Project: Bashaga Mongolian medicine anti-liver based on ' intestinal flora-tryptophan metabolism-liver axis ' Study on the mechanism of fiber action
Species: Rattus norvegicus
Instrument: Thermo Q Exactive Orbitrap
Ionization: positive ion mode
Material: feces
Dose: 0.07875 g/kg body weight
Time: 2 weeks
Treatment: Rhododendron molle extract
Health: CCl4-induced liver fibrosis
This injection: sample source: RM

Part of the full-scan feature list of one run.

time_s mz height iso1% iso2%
753 983.7160 1.4e6 - -
753 423.3446 1.4e6 23 -
753 360.3261 1.1e6 - -
753 536.5038 5.1e5 - -
753 142.9913 2.9e5 - -
753 827.3384 2.2e5 - -
755 668.5460 6.7e5 41 -
755 525.3763 2.4e5 - -
755 599.4645 2.1e5 - -
757 533.4543 6.0e5 37 -
757 519.3659 5.1e5 - -
757 537.3804 5.0e5 - -
757 355.0698 3.9e5 - -
757 528.4991 3.4e5 - -
757 523.3606 2.9e5 - -
757 430.3766 2.8e5 - -
757 341.2300 2.6e5 - -
757 587.4667 1.9e5 - -
760 673.5010 1.4e6 34 -
760 633.1499 1.2e6 61 -
760 984.7193 7.8e5 - -
760 998.6981 7.3e5 - -
760 371.1011 7.2e5 - -
760 456.3472 6.1e5 - -
760 442.3677 5.6e5 - -
760 491.2440 5.1e5 - -
760 274.2740 5.1e5 - -
760 512.5040 4.9e5 - -
760 493.2434 4.8e5 - -
760 693.5631 4.1e5 - -
760 142.9868 3.5e5 - -
760 695.5208 3.4e5 - -
760 664.6232 2.8e5 - -
760 473.3086 2.5e5 - -
760 581.4379 2.4e5 - -
760 760.1999 2.3e5 - -
760 432.2667 2.1e5 - -
760 100.9571 2.0e5 - -
760 693.3298 2.0e5 - -
762 413.3778 1.2e6 34 -
762 536.1653 9.8e5 - -
762 397.3466 7.3e5 - -
762 112.5201 6.5e5 - -
762 367.3361 5.9e5 - -
762 703.4747 5.5e5 - -
762 741.5628 2.8e5 - -
764 507.3659 1.5e6 22 -
764 383.3307 1.3e6 - -
764 423.3236 9.5e5 - -
764 556.5300 7.1e5 - -
764 175.1483 3.6e5 - -
764 549.4870 3.3e5 - -
764 461.3239 2.9e5 - -
764 465.1654 2.4e5 - -
764 955.6838 2.3e5 - -
766 385.3465 1.1e6 - -
766 263.2370 4.3e5 - -
766 599.4085 3.1e5 - -
768 404.3513 5.9e5 - -
768 613.4802 5.3e5 - -
768 578.5117 3.0e5 - -
770 465.3555 1.5e6 - -
770 419.3517 1.2e6 - -
770 460.3996 7.4e5 - -
772 317.2836 5.4e5 - -
772 656.5297 3.9e5 - -
